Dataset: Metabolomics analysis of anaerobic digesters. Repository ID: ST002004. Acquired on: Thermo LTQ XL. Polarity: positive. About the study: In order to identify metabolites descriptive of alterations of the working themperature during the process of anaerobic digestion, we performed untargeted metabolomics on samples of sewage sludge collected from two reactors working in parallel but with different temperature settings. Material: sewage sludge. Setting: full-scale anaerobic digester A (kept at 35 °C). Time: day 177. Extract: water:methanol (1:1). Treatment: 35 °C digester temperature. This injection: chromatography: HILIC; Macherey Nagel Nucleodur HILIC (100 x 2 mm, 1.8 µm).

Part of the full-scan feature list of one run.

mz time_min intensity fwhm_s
558.420 0.81 7.5e4 3
324.069 0.81 6.0e4 10
526.430 0.81 6.0e4 4
297.242 0.81 5.7e4 4
556.441 0.81 5.7e4 4
570.456 0.81 5.1e4 3
237.169 0.81 4.7e4 4
546.399 0.81 4.6e4 4
114.091 0.81 4.0e4 7
273.167 0.81 4.0e4 4
331.209 0.81 3.8e4 4
590.425 0.81 3.6e4 5
210.170 0.81 3.4e4 6
614.446 0.81 2.5e4 6
389.250 0.81 2.5e4 4
198.148 0.81 1.8e4 4
226.180 0.81 1.3e4 4
286.119 0.81 1.3e4 6
192.139 0.81 9.4e3 16
286.106 0.81 9.1e3 13
284.222 0.83 6.1e4 3
114.091 0.83 3.9e4 6
614.482 0.83 3.7e4 4
400.290 0.83 3.4e4 3
244.191 0.83 3.2e4 4
527.383 0.83 3.0e4 3
556.404 0.83 2.9e4 8
173.092 0.83 1.7e4 4
242.175 0.83 1.6e4 4
268.096 0.83 1.4e4 9
66.149 0.83 1.3e4 6
194.671 0.83 1.2e4 5
730.531 0.83 1.0e4 4
300.289 0.84 1.3e5 6
672.489 0.84 2.3e4 7
165.109 0.84 1.8e4 11
302.268 0.84 1.8e4 7
308.096 0.84 1.7e4 6
289.162 0.84 1.7e4 7
585.927 0.84 1.5e4 5
140.001 0.84 1.2e4 5
326.378 0.86 4.9e4 5
118.086 0.86 2.6e4 12
406.202 0.87 2.2e5 7
101.071 0.87 5.7e4 9
246.206 0.87 1.2e4 21
60.044 0.89 3.3e5 6
123.091 0.89 1.0e5 12
164.113 0.89 9.6e3 7
242.284 0.90 1.6e5 8
304.299 0.92 3.1e4 7
124.086 0.92 2.0e4 20
95.060 0.93 7.6e3 13
79.029 0.93 7.5e3 17
330.336 0.95 2.3e4 10
358.367 0.95 2.0e4 12
227.175 0.96 2.9e4 13
302.305 0.96 2.0e4 7
356.352 0.96 1.3e4 10
334.295 0.96 1.0e4 7
305.303 0.96 7.6e3 6
74.096 0.98 6.1e4 33
329.193 0.99 8.1e3 18
387.180 0.99 7.5e3 18
64.015 1.01 1.8e5 33
179.040 1.01 8.7e4 5
372.347 1.01 1.1e4 6
404.207 1.01 8.2e3 16
279.158 1.02 1.3e4 18
131.081 1.02 7.6e3 17
713.066 1.05 2.1e5 88
711.069 1.05 1.9e5 88
285.046 1.05 5.6e4 89
287.043 1.05 3.6e4 90
122.096 1.07 1.1e4 24
88.063 1.08 1.3e4 12
408.368 1.10 1.0e4 22
234.040 1.11 9.9e3 31
195.122 1.15 1.8e5 9
230.046 1.15 1.4e4 11
127.050 1.15 1.1e4 38
141.066 1.16 9.9e3 18
173.078 1.16 9.8e3 25
731.998 1.16 7.4e3 23
340.047 1.18 6.1e4 90
283.049 1.18 3.9e4 87
217.104 1.18 3.3e4 35
285.032 1.18 1.1e4 14
165.113 1.18 9.4e3 7
607.031 1.18 8.1e3 30
719.058 1.19 3.9e4 88
101.071 1.19 2.3e4 11
306.263 1.19 2.1e4 45
397.294 1.19 7.8e3 54
658.052 1.19 7.7e3 11
231.159 1.19 7.6e3 5
105.090 1.19 7.6e3 19
177.043 1.21 1.3e5 19
707.075 1.21 2.4e4 34
89.059 1.21 1.8e4 13
124.087 1.21 1.1e4 13
377.326 1.21 7.4e3 41
59.060 1.22 3.9e5 9
380.336 1.22 7.7e3 14
88.075 1.24 9.4e4 64
712.066 1.24 1.6e4 37
714.063 1.24 1.5e4 10
452.394 1.27 1.2e4 6
715.063 1.30 1.7e5 89
717.061 1.30 9.8e4 88
232.043 1.30 2.0e4 40
88.063 1.30 1.7e4 21
302.305 1.30 9.4e3 22
194.070 1.30 7.8e3 35
468.389 1.31 9.8e3 31
71.037 1.31 8.6e3 20
96.921 1.33 8.8e3 15
151.096 1.34 8.3e4 27
230.046 1.34 1.6e4 31
718.057 1.34 9.1e3 42
83.060 1.37 5.8e4 42
168.122 1.37 3.2e4 30
89.059 1.37 2.4e4 6
605.034 1.37 8.4e3 50
212.149 1.39 4.1e4 37
502.372 1.39 3.3e4 128
243.097 1.39 8.8e3 28
709.072 1.40 9.5e4 89
210.133 1.40 2.4e4 31
196.125 1.40 1.7e4 25
215.175 1.40 1.1e4 24
179.040 1.42 1.5e5 37
181.037 1.42 3.8e4 19
342.044 1.42 2.4e4 89
512.415 1.42 9.2e3 34
350.326 1.42 7.6e3 14
60.044 1.43 2.0e5 16
79.989 1.43 1.8e5 4
177.043 1.43 1.6e5 12
716.060 1.45 1.0e4 17
114.091 1.46 1.6e4 33
105.090 1.46 7.6e3 14
59.060 1.48 3.5e5 12
496.419 1.48 1.0e4 26
79.989 1.49 2.3e5 5
64.015 1.49 2.2e5 8
60.044 1.49 2.1e5 4
105.042 1.49 8.4e3 39
215.088 1.49 8.1e3 27
195.122 1.51 3.3e5 19
101.070 1.52 1.5e4 37
287.116 1.52 1.5e4 51
526.430 1.52 1.1e4 20
165.113 1.52 9.6e3 15
81.044 1.55 1.5e4 5
177.112 1.57 7.6e3 9
175.096 1.58 4.7e4 32
159.043 1.60 2.8e4 63
133.085 1.60 2.0e4 12
243.170 1.60 8.3e3 23
79.989 1.61 2.5e5 6
60.044 1.65 2.2e5 8
88.063 1.65 1.4e4 6
503.376 1.65 1.2e4 5
354.284 1.65 8.4e3 16
289.041 1.66 1.4e4 17
287.029 1.68 8.4e3 12
243.287 1.71 1.0e4 22
79.989 1.72 2.8e5 8
287.113 1.74 1.2e4 19
88.063 1.75 1.4e4 12
114.091 1.77 1.2e4 7
251.185 1.80 7.7e3 8
64.015 1.81 2.4e5 4
83.060 1.81 1.5e4 12
415.324 1.83 9.6e3 64
344.041 1.83 8.4e3 6
196.067 1.83 7.8e3 45
266.124 1.84 1.9e4 36
200.902 1.84 8.2e3 26
318.299 1.86 7.9e3 18
164.110 1.90 1.4e5 16
283.035 1.90 9.5e3 8
79.989 1.92 3.2e5 5
122.096 1.92 9.1e3 39
60.044 1.93 2.6e5 5
179.040 1.93 1.1e5 25
735.993 1.95 7.5e3 45
710.069 1.98 7.7e3 16
242.284 2.00 5.3e4 37
64.015 2.01 2.3e5 4
239.148 2.01 1.1e5 55
79.989 2.03 3.4e5 8
59.060 2.03 3.2e5 6
60.044 2.03 2.7e5 7
733.995 2.04 1.3e4 36
82.052 2.04 8.4e3 39
83.060 2.07 2.2e4 15
64.015 2.09 2.5e5 5
721.055 2.09 1.4e4 12
